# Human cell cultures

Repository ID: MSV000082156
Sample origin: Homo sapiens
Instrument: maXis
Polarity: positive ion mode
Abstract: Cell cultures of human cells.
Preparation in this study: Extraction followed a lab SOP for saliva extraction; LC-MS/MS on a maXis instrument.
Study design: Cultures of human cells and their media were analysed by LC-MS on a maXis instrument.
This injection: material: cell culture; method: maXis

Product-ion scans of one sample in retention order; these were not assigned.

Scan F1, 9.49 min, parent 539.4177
{"masses": [175.0167, 281.3004, 282.2765, 283.2760, 299.3068, 477.2610, 498.2794, 520.5059, 521.5153, 537.5322], "heights": [274, 414, 999, 288, 480, 271, 268, 354, 517, 425]}

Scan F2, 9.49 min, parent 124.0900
{"masses": [82.0293, 124.0880], "heights": [36, 999]}

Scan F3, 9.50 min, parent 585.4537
{"masses": [80.9512, 127.1488, 203.0503, 264.2804, 267.1226, 315.0953, 549.2593, 565.8360, 583.5018, 585.4500], "heights": [135, 125, 125, 135, 122, 119, 120, 157, 134, 999]}

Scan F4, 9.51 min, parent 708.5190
{"masses": [307.1053, 328.0937, 439.2041, 495.2664, 551.3210, 607.3841, 608.3781, 663.4510, 664.4701, 708.5125], "heights": [248, 292, 828, 945, 926, 459, 248, 968, 390, 999]}

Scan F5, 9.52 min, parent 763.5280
{"masses": [101.0730, 153.0881, 184.0758, 289.1750, 360.9951, 671.4536, 746.1750, 760.5712, 761.5767, 763.5320], "heights": [999, 59, 414, 70, 64, 66, 92, 285, 199, 112]}

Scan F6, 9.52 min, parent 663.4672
{"masses": [166.0472, 327.0785, 439.2107, 495.2793, 496.2722, 551.3381, 607.3768, 608.3856, 661.4290, 663.4650], "heights": [373, 653, 699, 801, 623, 692, 353, 455, 415, 999]}

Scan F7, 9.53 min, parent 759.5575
{"masses": [97.0763, 101.0730, 184.0715, 185.0796, 207.0616, 307.1808, 338.3076, 346.2219, 737.4540, 759.5482], "heights": [156, 999, 753, 154, 178, 174, 158, 162, 158, 689]}

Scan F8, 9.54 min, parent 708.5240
{"masses": [383.1419, 439.2042, 495.2685, 496.2736, 551.3306, 607.3998, 608.3964, 663.4543, 664.4598, 708.5157], "heights": [318, 551, 549, 299, 729, 393, 337, 925, 423, 999]}

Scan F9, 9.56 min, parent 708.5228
{"masses": [327.0789, 383.1490, 439.2095, 495.2663, 496.2615, 551.3279, 552.3281, 607.3766, 663.4500, 664.4657], "heights": [266, 280, 576, 788, 436, 580, 221, 603, 999, 326]}

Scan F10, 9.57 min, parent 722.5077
{"masses": [383.1469, 439.2031, 495.2696, 551.3294, 552.3315, 607.3910, 663.4501, 664.4594, 665.4588, 685.4330], "heights": [232, 291, 666, 495, 168, 461, 772, 441, 161, 999]}

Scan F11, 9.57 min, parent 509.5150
{"masses": [173.8614, 177.0905, 225.2222, 226.2362, 253.2601, 254.2474, 282.2814, 310.2989, 311.2288, 338.1629], "heights": [118, 142, 112, 128, 102, 470, 999, 131, 113, 120]}

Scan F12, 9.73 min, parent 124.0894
{"masses": [83.0619, 124.0867], "heights": [11, 999]}

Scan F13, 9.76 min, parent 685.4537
{"masses": [123.0424, 241.1582, 283.2113, 298.2516, 319.2242, 369.3573, 431.4010, 616.3983, 683.6063, 683.6465], "heights": [735, 431, 436, 413, 999, 465, 436, 609, 442, 477]}

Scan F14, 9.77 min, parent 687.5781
{"masses": [179.1827, 245.2329, 282.1045, 307.1941, 314.2924, 319.2210, 320.2331, 685.4414, 685.4726, 685.7977], "heights": [186, 369, 210, 186, 238, 999, 375, 865, 551, 204]}

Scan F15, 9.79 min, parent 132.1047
{"masses": [86.0962, 87.0997, 115.0715, 132.1035], "heights": [598, 128, 175, 999]}

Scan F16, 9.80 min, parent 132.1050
{"masses": [86.0913, 117.9699, 132.1015], "heights": [906, 73, 999]}

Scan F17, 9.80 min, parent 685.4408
{"masses": [225.0723, 259.2252, 283.2655, 296.8982, 317.1962, 319.2312, 403.2794, 601.2971, 682.6063, 685.4316], "heights": [177, 146, 177, 255, 250, 999, 192, 159, 177, 580]}

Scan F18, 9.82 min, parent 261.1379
{"masses": [171.9777, 173.1354, 184.0730, 192.0903, 261.1357], "heights": [257, 375, 187, 430, 999]}

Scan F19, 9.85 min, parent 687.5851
{"masses": [253.1448, 293.0838, 299.0596, 319.2209, 320.2280, 329.1418, 344.1115, 469.2955, 685.4307, 685.5522], "heights": [151, 167, 142, 999, 203, 151, 142, 167, 361, 201]}

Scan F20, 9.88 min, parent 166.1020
{"masses": [106.9042, 116.9780, 125.0823, 148.0914, 149.0829, 166.1038], "heights": [155, 243, 408, 310, 236, 999]}

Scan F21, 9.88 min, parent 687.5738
{"masses": [147.1127, 205.1978, 215.1197, 300.0753, 319.2271, 320.2304, 369.3466, 418.9852, 510.8970, 687.5673], "heights": [94, 82, 88, 69, 527, 237, 131, 96, 72, 999]}

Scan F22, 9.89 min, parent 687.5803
{"masses": [162.1398, 177.0705, 319.2239, 320.2241, 347.9758, 369.3524, 429.0920, 685.2039, 685.4352, 685.5568], "heights": [144, 144, 999, 252, 171, 193, 197, 197, 758, 233]}

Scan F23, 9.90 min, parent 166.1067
{"masses": [124.0859, 148.0885, 149.1322], "heights": [799, 999, 911]}

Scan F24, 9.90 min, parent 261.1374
{"masses": [80.9482, 90.9731, 192.2191, 198.9274], "heights": [999, 525, 243, 167]}

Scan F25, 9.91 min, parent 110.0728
{"masses": [109.0751, 110.0718, 110.0963], "heights": [723, 999, 159]}

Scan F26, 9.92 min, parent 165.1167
{"masses": [83.0609, 107.0523, 124.0794, 125.0901], "heights": [400, 626, 999, 394]}

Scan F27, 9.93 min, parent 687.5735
{"masses": [124.0929, 293.0958, 300.9335, 301.0635, 319.2205, 320.9369, 549.4455, 572.8942, 685.3928, 685.4410], "heights": [352, 419, 294, 279, 999, 272, 283, 290, 330, 433]}

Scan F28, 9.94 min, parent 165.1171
{"masses": [107.0614, 108.0387, 124.0830, 125.0863, 148.0934, 149.0875, 165.1141], "heights": [108, 138, 66, 74, 101, 149, 999]}

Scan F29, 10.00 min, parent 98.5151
{"masses": [86.0050, 87.0053, 88.0232, 89.0028, 96.0085, 97.0124], "heights": [143, 999, 142, 179, 360, 170]}

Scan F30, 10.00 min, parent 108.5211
{"masses": [87.0037, 90.9514, 96.0110, 97.9028, 98.0131], "heights": [247, 104, 239, 56, 999]}

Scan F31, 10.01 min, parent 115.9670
{"masses": [92.9528, 97.5298, 115.9641], "heights": [252, 47, 999]}

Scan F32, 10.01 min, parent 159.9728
{"masses": [97.9699, 112.9577, 113.9654, 113.9849, 115.9684, 117.9632, 133.9725, 140.9525, 141.9597, 159.9709], "heights": [146, 99, 421, 70, 137, 94, 95, 97, 470, 999]}
